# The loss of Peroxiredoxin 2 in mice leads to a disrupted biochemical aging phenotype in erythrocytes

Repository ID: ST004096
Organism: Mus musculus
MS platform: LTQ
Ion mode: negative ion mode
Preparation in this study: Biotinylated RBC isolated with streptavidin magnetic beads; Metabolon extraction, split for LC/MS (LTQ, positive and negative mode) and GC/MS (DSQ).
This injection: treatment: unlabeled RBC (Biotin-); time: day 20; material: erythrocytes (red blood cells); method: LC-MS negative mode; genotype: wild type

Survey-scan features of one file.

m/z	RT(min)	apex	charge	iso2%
311.4	5.91	1.1e5	1	-
570.0	5.91	1.9e4	-	-
555.9	5.91	1.6e4	-	-
837.3	5.91	1.6e4	-	-
885.6	5.92	6.1e4	1	-
347.4	5.92	2.7e4	-	-
847.2	5.92	2.0e4	-	-
856.4	5.93	3.6e4	1	-
475.2	5.93	2.0e4	-	-
473.5	5.94	3.9e4	-	-
474.3	5.94	2.6e4	-	-
460.2	5.94	1.8e4	1	-
106.3	5.95	4.0e4	-	-
620.6	5.96	2.3e4	-	-
120.2	5.97	1.6e4	-	-
559.5	5.98	4.3e4	-	-
887.4	5.98	2.5e4	1	-
367.4	5.98	3.1e4	1	-
835.9	5.98	2.5e4	-	-
860.1	5.99	4.5e4	-	-
106.9	6.00	7.1e4	-	-
858.0	6.00	4.0e4	-	-
846.2	6.00	3.1e4	-	-
879.9	6.00	2.1e4	-	-
499.9	6.00	2.1e4	1	-
836.3	6.00	2.1e4	-	-
480.3	6.01	9.4e4	1	7
185.2	6.01	3.4e4	-	-
542.1	6.01	2.4e4	1	-
541.4	6.01	2.3e4	-	-
339.3	6.01	2.0e4	-	-
329.3	6.01	1.6e4	-	-
884.9	6.01	1.6e4	-	-
570.0	6.02	5.6e4	1	8
556.0	6.02	5.5e4	1	-
762.6	6.02	2.3e4	-	-
179.1	6.02	1.6e4	-	-
400.8	6.02	1.6e4	-	-
806.4	6.02	3.9e4	1	-
124.1	6.03	6.6e4	-	-
